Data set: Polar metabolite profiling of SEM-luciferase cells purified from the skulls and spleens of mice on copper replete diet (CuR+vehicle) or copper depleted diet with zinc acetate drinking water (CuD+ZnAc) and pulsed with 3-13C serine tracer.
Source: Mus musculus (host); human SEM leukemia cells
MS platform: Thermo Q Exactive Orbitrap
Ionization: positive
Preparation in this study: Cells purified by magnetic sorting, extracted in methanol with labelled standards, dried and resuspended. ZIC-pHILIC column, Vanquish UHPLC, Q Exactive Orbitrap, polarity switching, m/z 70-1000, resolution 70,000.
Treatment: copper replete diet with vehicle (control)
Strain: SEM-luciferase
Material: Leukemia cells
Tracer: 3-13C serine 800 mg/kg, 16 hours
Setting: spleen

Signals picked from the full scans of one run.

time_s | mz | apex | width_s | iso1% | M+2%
119 | 377.213 | 2.5e6 | 19 | 31 | -
120 | 608.350 | 1.5e7 | 19 | 30 | 8
120 | 692.372 | 7.1e6 | 21 | 34 | -
120 | 649.349 | 3.1e6 | 18 | - | -
121 | 564.325 | 1.8e7 | 18 | - | -
121 | 496.309 | 1.3e7 | 22 | 29 | -
121 | 124.086 | 1.3e7 | 6 | - | -
121 | 358.184 | 4.2e6 | 24 | 21 | -
121 | 357.219 | 3.5e6 | 21 | 39 | -
121 | 605.322 | 3.2e6 | 18 | - | -
121 | 85.076 | 2.0e6 | 9 | - | -
122 | 606.335 | 4.0e6 | 22 | - | -
122 | 540.296 | 3.0e6 | 21 | - | -
122 | 628.850 | 2.8e6 | 22 | - | -
122 | 445.262 | 1.8e6 | 23 | 49 | -
122 | 496.274 | 1.8e6 | 22 | 60 | -
122 | 399.336 | 1.7e6 | 22 | - | -
123 | 226.177 | 1.4e7 | 18 | 15 | -
123 | 400.320 | 9.8e6 | 25 | - | -
123 | 244.184 | 9.5e6 | 18 | 15 | -
123 | 648.345 | 9.1e6 | 19 | - | -
123 | 562.310 | 4.0e6 | 21 | 51 | -
123 | 289.238 | 3.4e6 | 17 | - | -
123 | 518.284 | 2.8e6 | 19 | 44 | -
123 | 697.407 | 2.4e6 | 22 | - | -
123 | 302.232 | 2.3e6 | 17 | - | -
123 | 459.041 | 2.0e6 | 14 | - | -
123 | 264.071 | 1.7e6 | 16 | - | -
126 | 540.797 | 1.8e6 | 21 | - | -
127 | 565.328 | 5.3e6 | 19 | 20 | -
127 | 370.276 | 3.6e6 | 16 | 22 | -
127 | 561.297 | 3.2e6 | 17 | - | -
127 | 398.304 | 2.9e6 | 22 | 27 | -
127 | 401.323 | 2.5e6 | 23 | 16 | -
127 | 648.224 | 2.3e6 | 13 | 38 | -
128 | 520.299 | 1.9e7 | 18 | 25 | 5
128 | 604.319 | 1.1e7 | 18 | - | -
128 | 372.291 | 4.6e6 | 18 | 23 | -
128 | 212.162 | 2.7e6 | 13 | 15 | -
128 | 371.307 | 2.2e6 | 16 | 27 | -
128 | 588.324 | 1.7e6 | 18 | - | -
129 | 251.179 | 2.1e6 | 15 | - | -
129 | 149.059 | 1.9e6 | 23 | - | -
129 | 544.300 | 1.8e6 | 21 | - | -
130 | 476.277 | 2.0e7 | 16 | 20 | 5
130 | 560.293 | 1.2e7 | 18 | - | -
130 | 516.268 | 9.8e6 | 17 | 24 | -
130 | 344.263 | 2.7e6 | 16 | 20 | -
130 | 368.260 | 2.7e6 | 15 | 23 | -
130 | 343.279 | 2.4e6 | 14 | 19 | -
131 | 432.254 | 2.0e7 | 15 | 21 | 4
131 | 388.234 | 1.9e7 | 11 | 19 | 4
131 | 472.246 | 6.5e6 | 15 | 23 | -
131 | 428.223 | 3.5e6 | 11 | 23 | -
131 | 371.208 | 1.9e6 | 9 | - | -
131 | 342.247 | 1.7e6 | 13 | - | -
133 | 238.095 | 6.7e7 | 17 | 13 | 31
133 | 344.211 | 1.5e7 | 10 | 13 | -
133 | 314.220 | 3.6e6 | 9 | 16 | -
133 | 316.234 | 3.5e6 | 11 | 16 | -
133 | 327.187 | 2.6e6 | 11 | 17 | -
133 | 125.015 | 2.1e6 | 16 | - | -
135 | 300.190 | 6.1e6 | 14 | 12 | 44
135 | 283.165 | 4.3e6 | 13 | 12 | -
135 | 180.101 | 1.9e6 | 20 | - | -
136 | 288.207 | 1.3e7 | 14 | 17 | -
136 | 224.080 | 4.1e6 | 15 | 16 | 33
136 | 239.061 | 2.6e6 | 9 | - | -
136 | 207.055 | 2.1e6 | 20 | - | -
137 | 112.086 | 1.9e6 | 10 | - | -
138 | 254.088 | 1.8e6 | 17 | - | -
141 | 124.086 | 1.1e7 | 5 | - | -
141 | 239.144 | 7.9e6 | 18 | 12 | -
142 | 256.169 | 1.9e6 | 17 | - | -
142 | 196.096 | 1.9e6 | 15 | - | -
143 | 192.159 | 1.0e7 | 16 | 10 | -
144 | 195.122 | 1.6e7 | 15 | 9 | -
144 | 240.176 | 3.0e6 | 14 | 9 | -
149 | 167.081 | 3.7e6 | 14 | - | -
149 | 268.952 | 3.1e6 | 30 | 10 | -
149 | 114.091 | 2.8e6 | 15 | - | -
149 | 227.172 | 2.0e6 | 17 | - | -
150 | 260.178 | 2.6e7 | 17 | 14 | 1
151 | 237.101 | 5.7e6 | 16 | 12 | -
151 | 304.200 | 1.8e6 | 20 | 19 | -
154 | 151.096 | 5.0e6 | 13 | 8 | -
156 | 124.086 | 1.6e7 | 5 | 5 | -
156 | 130.086 | 4.2e6 | 11 | - | -
156 | 138.091 | 2.6e6 | 11 | - | -
157 | 298.085 | 1.7e6 | 16 | 27 | -
162 | 221.107 | 1.1e8 | 23 | 12 | 4
162 | 246.164 | 5.3e6 | 17 | 14 | -
169 | 123.055 | 1.6e7 | 6 | 7 | -
169 | 477.920 | 7.3e6 | 29 | - | -
169 | 473.980 | 2.7e6 | 28 | - | -
173 | 878.848 | 2.6e6 | 13 | - | -
174 | 873.893 | 3.8e6 | 17 | 39 | -
174 | 73.076 | 1.8e6 | 5 | - | -
175 | 252.103 | 4.2e6 | 14 | 17 | -
176 | 450.907 | 2.0e7 | 19 | 17 | 13
176 | 466.878 | 3.5e6 | 18 | - | -
176 | 846.876 | 2.8e6 | 13 | 36 | 31
176 | 160.132 | 1.7e6 | 15 | - | -
177 | 232.150 | 8.1e7 | 14 | 12 | 1
177 | 202.179 | 2.3e6 | 15 | 12 | -
177 | 83.060 | 2.2e6 | 208 | - | -
181 | 445.952 | 1.7e8 | 37 | 17 | 11
181 | 410.918 | 2.6e6 | 39 | 16 | -
182 | 185.091 | 5.6e6 | 17 | 9 | -
182 | 276.171 | 2.4e6 | 16 | 13 | -
183 | 124.086 | 3.5e6 | 6 | - | -
183 | 240.097 | 1.9e6 | 14 | - | -
187 | 648.427 | 8.2e6 | 108 | - | -
187 | 841.920 | 1.9e6 | 25 | - | -
188 | 257.070 | 2.7e6 | 40 | - | -
190 | 647.424 | 1.8e7 | 104 | - | -
190 | 649.431 | 2.1e6 | 83 | 21 | -
192 | 255.037 | 2.9e6 | 6 | - | -
192 | 73.076 | 2.6e6 | 5 | - | -
192 | 112.086 | 2.5e6 | 6 | - | -
195 | 113.070 | 2.8e6 | 16 | - | -
197 | 124.086 | 8.1e6 | 5 | 6 | -
198 | 268.096 | 2.8e6 | 17 | 15 | -
209 | 218.135 | 3.6e7 | 20 | 11 | -
211 | 220.115 | 2.1e7 | 53 | 10 | -
211 | 180.086 | 2.5e6 | 29 | 7 | -
212 | 241.150 | 2.8e6 | 23 | - | -
217 | 129.104 | 3.5e6 | 7 | - | -
217 | 137.045 | 3.5e6 | 9 | 10 | -
220 | 136.061 | 3.5e6 | 9 | - | -
221 | 137.045 | 3.1e6 | 8 | - | -
224 | 130.158 | 7.6e6 | 16 | - | -
227 | 129.104 | 7.2e6 | 9 | - | -
228 | 114.066 | 8.0e6 | 13 | 5 | -
228 | 117.084 | 5.6e6 | 9 | - | -
229 | 124.086 | 2.0e6 | 5 | - | -
231 | 74.096 | 2.5e6 | 14 | - | -
232 | 166.085 | 9.4e7 | 30 | 10 | -
232 | 120.080 | 6.2e7 | 30 | 9 | -
232 | 176.113 | 1.7e7 | 29 | - | -
232 | 289.045 | 1.7e7 | 25 | 12 | -
232 | 129.104 | 7.7e6 | 6 | - | -
234 | 124.086 | 1.4e7 | 5 | - | -
234 | 255.037 | 2.2e6 | 6 | - | -
234 | 172.105 | 1.9e6 | 28 | - | -
236 | 129.104 | 7.0e6 | 6 | - | -
238 | 130.158 | 8.8e6 | 14 | - | -
240 | 124.086 | 2.5e6 | 5 | - | -
243 | 86.096 | 3.0e6 | 6 | - | -
245 | 130.158 | 9.4e6 | 7 | - | -
245 | 338.327 | 6.7e6 | 75 | 24 | -
246 | 413.983 | 1.5e8 | 79 | 16 | 8
246 | 809.946 | 2.8e7 | 69 | - | -
246 | 137.045 | 2.7e6 | 6 | - | -
246 | 74.096 | 2.2e6 | 9 | 6 | -
247 | 86.096 | 6.7e6 | 5 | - | -
247 | 112.050 | 5.4e6 | 18 | 5 | -
253 | 130.158 | 9.6e6 | 10 | - | -
253 | 137.045 | 5.9e6 | 7 | 12 | -
254 | 86.096 | 1.1e7 | 7 | - | -
255 | 378.949 | 1.7e6 | 69 | - | -
256 | 137.045 | 4.9e6 | 9 | - | -
259 | 130.158 | 1.0e7 | 5 | - | -
259 | 810.949 | 1.0e7 | 69 | 63 | 21
259 | 118.086 | 7.8e6 | 16 | - | -
261 | 255.037 | 2.0e6 | 5 | - | -
262 | 204.131 | 1.8e6 | 23 | - | -
263 | 86.096 | 1.7e7 | 10 | - | -
265 | 204.121 | 2.8e8 | 25 | 10 | 1
265 | 132.101 | 7.7e7 | 38 | 7 | 1
266 | 144.981 | 2.5e6 | 69 | - | -
268 | 86.096 | 1.7e7 | 9 | - | -
268 | 330.046 | 1.8e6 | 10 | 17 | -
269 | 301.037 | 6.6e6 | 18 | 11 | 5
269 | 201.051 | 3.8e6 | 13 | - | -
270 | 148.060 | 2.4e6 | 52 | - | -
273 | 130.158 | 1.1e7 | 15 | - | -
273 | 418.938 | 7.7e6 | 36 | 16 | -
273 | 152.056 | 4.2e6 | 13 | 12 | -
273 | 162.075 | 3.5e6 | 15 | 10 | -
273 | 74.096 | 2.2e6 | 38 | - | -
273 | 83.060 | 1.8e6 | 241 | - | -
274 | 814.902 | 1.1e7 | 32 | 38 | 24
274 | 248.143 | 9.9e6 | 22 | 12 | -
278 | 86.096 | 1.8e7 | 8 | - | -
278 | 139.118 | 1.6e7 | 37 | - | -
278 | 130.158 | 1.1e7 | 17 | - | -
278 | 137.045 | 5.9e6 | 17 | - | -
278 | 124.086 | 3.6e6 | 5 | - | -
278 | 119.083 | 2.0e6 | 7 | - | -
278 | 98.071 | 1.8e6 | 9 | - | -
281 | 118.081 | 4.1e6 | 11 | - | -
281 | 92.110 | 3.1e6 | 34 | - | -
284 | 118.086 | 6.9e8 | 23 | 0 | -
284 | 119.089 | 4.0e7 | 23 | 3 | 1
285 | 235.161 | 3.0e6 | 15 | 12 | -
286 | 124.086 | 5.5e6 | 5 | - | -
287 | 118.089 | 3.2e6 | 15 | - | -
287 | 263.068 | 2.3e6 | 27 | - | -
290 | 176.138 | 5.8e6 | 22 | 9 | -
293 | 120.065 | 7.1e6 | 8 | - | -
293 | 124.086 | 3.3e6 | 5 | - | -
294 | 118.082 | 2.2e6 | 7 | - | -
295 | 146.059 | 2.2e6 | 21 | - | -
297 | 188.070 | 4.1e7 | 22 | - | -
297 | 133.031 | 8.3e6 | 23 | - | -
297 | 151.061 | 2.6e6 | 22 | - | -
297 | 152.053 | 1.9e6 | 24 | 8 | -
297 | 88.075 | 1.9e6 | 16 | - | -
298 | 120.065 | 9.9e6 | 5 | - | -
300 | 189.073 | 5.0e6 | 22 | 5 | -
300 | 86.096 | 4.4e6 | 11 | - | -
301 | 150.058 | 4.3e7 | 24 | - | -
301 | 205.095 | 3.4e7 | 22 | 11 | 1
301 | 156.071 | 1.2e7 | 23 | - | -
301 | 130.158 | 1.0e7 | 9 | - | -
301 | 138.048 | 3.8e6 | 15 | - | -
301 | 104.052 | 2.1e6 | 23 | - | -
305 | 74.096 | 2.2e6 | 16 | - | -
306 | 120.065 | 1.5e7 | 10 | - | -
306 | 124.086 | 5.7e6 | 5 | - | -
307 | 130.158 | 1.1e7 | 7 | - | -
315 | 120.080 | 3.0e6 | 13 | - | -
322 | 102.054 | 1.9e7 | 29 | 4 | -
322 | 120.065 | 1.9e7 | 26 | 5 | -
324 | 130.158 | 2.3e7 | 22 | 9 | -
326 | 185.091 | 1.9e6 | 5 | - | -
331 | 148.096 | 3.0e6 | 23 | - | -
335 | 130.086 | 8.9e6 | 20 | 6 | -
345 | 124.099 | 2.7e6 | 9 | - | -
348 | 178.122 | 2.1e6 | 45 | 14 | -
350 | 88.112 | 2.8e6 | 33 | - | -
351 | 124.099 | 3.1e6 | 16 | - | -
352 | 72.080 | 7.0e6 | 21 | 5 | -
353 | 102.127 | 1.7e7 | 8 | - | -
353 | 241.150 | 4.5e6 | 23 | 13 | -
353 | 836.885 | 1.6e6 | 21 | - | -
355 | 122.084 | 8.8e6 | 8 | - | -
355 | 88.112 | 3.3e6 | 7 | - | -
356 | 102.127 | 1.9e7 | 7 | 7 | -
360 | 158.153 | 6.2e6 | 21 | - | -
361 | 122.084 | 1.0e7 | 6 | - | -
364 | 88.112 | 3.7e6 | 8 | - | -
364 | 116.074 | 1.9e6 | 29 | - | -
366 | 70.065 | 4.8e6 | 17 | 6 | -
366 | 74.096 | 2.3e6 | 56 | - | -
367 | 120.065 | 4.8e6 | 15 | - | -
368 | 230.182 | 3.8e6 | 24 | 14 | -
370 | 786.132 | 2.2e6 | 15 | 36 | -
370 | 229.150 | 2.2e6 | 24 | 15 | -
370 | 194.047 | 1.9e6 | 15 | - | -
370 | 139.050 | 1.7e6 | 7 | - | -
371 | 116.070 | 2.6e8 | 28 | 6 | -
371 | 70.065 | 4.6e6 | 10 | - | -
373 | 378.120 | 1.2e7 | 15 | 15 | -
373 | 74.096 | 3.4e6 | 8 | - | -
373 | 189.122 | 1.8e6 | 14 | - | -
374 | 245.059 | 2.5e7 | 17 | - | -
374 | 124.086 | 1.9e6 | 13 | - | -
375 | 170.092 | 4.1e7 | 16 | 8 | 1
375 | 119.049 | 6.4e6 | 6 | 9 | -
375 | 145.099 | 3.4e6 | 7 | - | -
375 | 115.038 | 3.4e6 | 17 | - | -
376 | 90.091 | 3.0e6 | 13 | - | -
377 | 182.080 | 1.2e8 | 14 | 10 | -
377 | 263.068 | 7.8e7 | 17 | 11 | 2
377 | 165.054 | 2.9e7 | 14 | 10 | -
377 | 192.107 | 1.8e7 | 15 | - | -
377 | 123.043 | 1.2e7 | 11 | 8 | -
377 | 174.084 | 3.9e6 | 14 | - | -
377 | 246.063 | 2.3e6 | 20 | 18 | -
377 | 321.115 | 2.0e6 | 18 | - | -
377 | 118.065 | 1.8e6 | 16 | - | -
377 | 188.100 | 1.7e6 | 14 | - | -
378 | 136.075 | 3.0e7 | 13 | 10 | -
378 | 147.043 | 6.2e6 | 15 | 11 | -
378 | 145.099 | 4.1e6 | 6 | - | -
379 | 285.048 | 9.4e6 | 16 | 11 | -
379 | 444.124 | 4.3e6 | 13 | 21 | 5
379 | 74.096 | 3.5e6 | 11 | - | -
381 | 176.139 | 2.7e6 | 49 | - | -
381 | 380.129 | 2.5e6 | 15 | 20 | -
381 | 113.107 | 2.1e6 | 94 | - | -
383 | 162.104 | 3.1e6 | 11 | - | -
384 | 146.080 | 2.5e6 | 16 | 10 | -
386 | 132.101 | 2.3e6 | 46 | - | -
387 | 160.133 | 2.2e6 | 22 | 11 | 12
389 | 162.112 | 5.1e8 | 21 | 8 | 1
389 | 124.086 | 1.2e7 | 5 | 7 | -
392 | 146.117 | 5.3e7 | 21 | 8 | 1
392 | 162.106 | 3.2e6 | 15 | - | -
392 | 721.473 | 1.9e6 | 93 | - | -
392 | 163.109 | 1.8e6 | 18 | - | -
393 | 88.112 | 1.5e7 | 11 | - | -
393 | 173.091 | 2.3e6 | 18 | 12 | -
397 | 385.109 | 8.5e6 | 18 | 22 | 5
398 | 104.070 | 2.2e6 | 6 | - | -
404 | 175.107 | 3.4e6 | 18 | 9 | -
405 | 444.354 | 2.3e6 | 84 | - | -
406 | 166.052 | 3.9e6 | 18 | 6 | 6
406 | 122.084 | 2.3e6 | 35 | - | -
409 | 104.070 | 8.7e6 | 20 | 4 | -
409 | 647.424 | 5.9e6 | 80 | 47 | 12
409 | 810.102 | 3.5e6 | 21 | - | -
415 | 247.052 | 4.0e7 | 36 | 8 | 2
415 | 269.032 | 9.4e6 | 34 | 8 | -
416 | 318.991 | 3.1e7 | 21 | 12 | 8
416 | 322.998 | 4.9e6 | 20 | 9 | 9
416 | 173.020 | 2.3e6 | 36 | - | -
416 | 300.983 | 2.0e6 | 17 | 11 | -
417 | 122.081 | 1.9e6 | 20 | - | -
420 | 192.049 | 2.5e7 | 28 | 7 | 1
432 | 130.158 | 7.5e6 | 64 | - | -
432 | 313.980 | 2.1e6 | 14 | 8 | -
433 | 292.000 | 1.9e7 | 15 | 8 | 1
433 | 333.022 | 4.7e6 | 14 | - | -
435 | 332.024 | 1.8e6 | 15 | - | -
437 | 332.061 | 1.7e6 | 15 | - | -
438 | 148.096 | 2.3e6 | 26 | - | -
439 | 235.088 | 1.7e8 | 15 | 9 | 1
439 | 262.121 | 1.3e7 | 13 | 13 | -
439 | 217.079 | 1.8e6 | 14 | - | -
440 | 189.086 | 1.7e6 | 16 | - | -
441 | 204.042 | 2.3e6 | 18 | - | -
443 | 74.096 | 4.7e6 | 51 | - | -
444 | 212.093 | 2.9e7 | 16 | 7 | 4
444 | 120.065 | 1.4e7 | 6 | - | -
444 | 191.102 | 4.0e6 | 13 | - | -
444 | 246.085 | 3.9e6 | 13 | 14 | -
444 | 219.094 | 1.8e6 | 14 | 12 | -
445 | 174.039 | 4.2e6 | 14 | 9 | -
445 | 147.076 | 2.9e6 | 15 | 7 | -
445 | 179.040 | 2.1e6 | 27 | - | -
445 | 375.179 | 1.8e6 | 14 | 21 | -
446 | 338.327 | 7.4e6 | 11 | 27 | -
447 | 104.106 | 7.2e6 | 6 | - | -
447 | 323.050 | 3.0e6 | 11 | 16 | -
447 | 342.028 | 2.4e6 | 27 | - | -
448 | 274.083 | 1.9e6 | 17 | - | -
449 | 338.036 | 7.0e6 | 29 | - | -
449 | 340.031 | 5.6e6 | 29 | - | -
449 | 124.999 | 5.1e6 | 6 | - | -
449 | 444.030 | 4.2e6 | 29 | - | -
451 | 132.065 | 4.7e7 | 18 | 6 | -
451 | 713.033 | 2.0e7 | 29 | 11 | 78
451 | 86.060 | 1.9e6 | 13 | - | -
452 | 712.034 | 2.0e6 | 17 | - | -
453 | 98.983 | 2.0e6 | 8 | - | -
453 | 126.021 | 1.9e6 | 25 | - | -
453 | 361.070 | 1.6e6 | 22 | - | -
454 | 120.065 | 2.6e7 | 10 | - | -
454 | 709.039 | 9.6e6 | 29 | - | -
454 | 717.027 | 9.0e6 | 30 | - | -
454 | 362.067 | 5.9e6 | 22 | - | -
454 | 499.026 | 3.6e6 | 27 | - | -
454 | 501.023 | 3.0e6 | 26 | - | -
454 | 132.081 | 2.9e6 | 11 | - | -
454 | 285.037 | 2.4e6 | 30 | - | -
455 | 133.073 | 4.2e6 | 19 | - | -
455 | 258.216 | 3.5e6 | 7 | - | -
455 | 132.081 | 3.0e6 | 15 | - | -
455 | 391.033 | 2.4e6 | 27 | - | -
455 | 554.023 | 1.7e6 | 9 | - | -
456 | 446.027 | 5.3e6 | 26 | - | -
456 | 177.043 | 2.2e6 | 27 | - | -
456 | 158.153 | 1.7e6 | 19 | - | -
457 | 132.076 | 3.6e8 | 22 | 5 | 1
457 | 711.036 | 1.7e7 | 27 | - | -
457 | 90.054 | 1.2e7 | 8 | - | -
457 | 412.094 | 6.0e6 | 14 | 19 | -
457 | 257.991 | 5.3e6 | 13 | - | -
457 | 497.029 | 2.9e6 | 27 | - | -
457 | 442.102 | 2.8e6 | 24 | - | -
459 | 262.095 | 1.1e7 | 17 | 20 | -
459 | 448.024 | 3.7e6 | 27 | - | -
459 | 86.096 | 2.3e6 | 8 | - | -
460 | 104.106 | 3.1e7 | 10 | - | -
460 | 523.165 | 5.5e6 | 14 | 25 | -
460 | 258.128 | 5.2e6 | 19 | - | -
460 | 719.024 | 3.9e6 | 29 | - | -
460 | 390.163 | 3.6e6 | 15 | - | -
460 | 336.039 | 3.4e6 | 29 | - | -
460 | 114.066 | 3.2e6 | 25 | - | -
460 | 393.030 | 2.2e6 | 27 | - | -
460 | 132.071 | 2.2e6 | 18 | - | -
460 | 258.047 | 1.9e6 | 17 | - | -
460 | 258.148 | 1.7e6 | 17 | - | -
461 | 258.214 | 6.8e6 | 8 | - | -
461 | 441.137 | 4.9e6 | 16 | 32 | -
461 | 258.072 | 4.4e6 | 15 | - | -
461 | 261.597 | 2.7e6 | 21 | - | -
461 | 310.102 | 2.2e6 | 17 | - | -
461 | 287.034 | 1.8e6 | 25 | - | -
461 | 450.021 | 1.8e6 | 26 | - | -
462 | 258.120 | 1.1e7 | 19 | - | -
462 | 102.127 | 8.2e6 | 14 | - | -
463 | 515.179 | 1.0e8 | 14 | 20 | 5
463 | 184.072 | 3.1e7 | 17 | 7 | -
463 | 389.160 | 2.2e7 | 16 | - | -
463 | 124.999 | 1.7e7 | 15 | - | -
